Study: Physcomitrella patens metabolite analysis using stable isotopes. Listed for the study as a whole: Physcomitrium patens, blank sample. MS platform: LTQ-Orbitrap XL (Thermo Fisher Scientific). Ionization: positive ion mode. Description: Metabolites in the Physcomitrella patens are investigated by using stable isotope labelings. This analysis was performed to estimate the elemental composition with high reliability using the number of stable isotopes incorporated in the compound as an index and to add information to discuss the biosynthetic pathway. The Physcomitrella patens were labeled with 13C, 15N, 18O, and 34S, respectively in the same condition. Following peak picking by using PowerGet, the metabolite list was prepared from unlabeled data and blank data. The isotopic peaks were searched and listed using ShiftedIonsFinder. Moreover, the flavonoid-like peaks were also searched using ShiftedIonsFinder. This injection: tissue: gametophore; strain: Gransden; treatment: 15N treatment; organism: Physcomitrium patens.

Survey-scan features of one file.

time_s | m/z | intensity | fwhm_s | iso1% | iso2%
1801 | 1126.653 | 3.2e5 | 9 | 66 | 29
1801 | 650.262 | 1.7e5 | 11 | 31 | 7
1803 | 1073.605 | 3.5e5 | 7 | 63 | 21
1803 | 1125.397 | 3.2e5 | 9 | 58 | 27
1803 | 249.060 | 2.9e5 | 11 | - | -
1803 | 231.050 | 2.1e5 | 11 | 10 | -
1803 | 497.114 | 2.0e5 | 7 | 21 | -
1803 | 479.103 | 1.8e5 | 7 | 18 | -
1803 | 785.359 | 1.7e5 | 7 | 44 | -
1803 | 396.223 | 1.6e5 | 9 | 16 | -
1803 | 391.246 | 1.5e5 | 9 | 20 | -
1806 | 1141.168 | 4.9e5 | 11 | 61 | 28
1806 | 521.238 | 2.6e5 | 9 | 27 | 3
1810 | 456.244 | 4.0e5 | 11 | 21 | -
1810 | 216.196 | 3.0e5 | 9 | 13 | -
1810 | 161.096 | 1.6e5 | 6 | - | -
1814 | 622.267 | 3.5e5 | 20 | - | -
1815 | 225.112 | 9.8e5 | 11 | 13 | -
1815 | 161.096 | 6.3e5 | 9 | 13 | -
1815 | 320.058 | 1.6e5 | 11 | 13 | -
1819 | 633.415 | 1.9e5 | 14 | 49 | 12
1828 | 721.377 | 2.4e5 | 9 | 37 | -
1828 | 556.276 | 1.8e5 | 11 | 23 | -
1830 | 521.238 | 6.0e5 | 11 | 27 | -
1830 | 539.249 | 5.6e5 | 11 | 29 | 3
1830 | 223.064 | 4.7e5 | 381 | 7 | -
1835 | 389.230 | 3.4e5 | 11 | 19 | -
1837 | 1141.168 | 4.7e5 | 13 | 68 | 27
1849 | 200.237 | 3.4e5 | 8 | 12 | -
1859 | 178.099 | 1.5e5 | 10 | 9 | 32
1865 | 209.154 | 9.9e5 | 13 | 16 | -
1865 | 271.242 | 4.8e5 | 11 | 22 | 2
1865 | 572.343 | 3.4e5 | 11 | 30 | 9
1867 | 191.143 | 6.8e5 | 13 | 15 | -
1867 | 523.254 | 3.7e5 | 11 | 25 | 5
1867 | 451.282 | 3.4e5 | 11 | 28 | -
1869 | 167.107 | 3.0e5 | 13 | 12 | -
1869 | 291.196 | 2.0e5 | 13 | 19 | -
1869 | 273.185 | 1.5e5 | 13 | 19 | -
1876 | 653.275 | 3.0e5 | 11 | 39 | 8
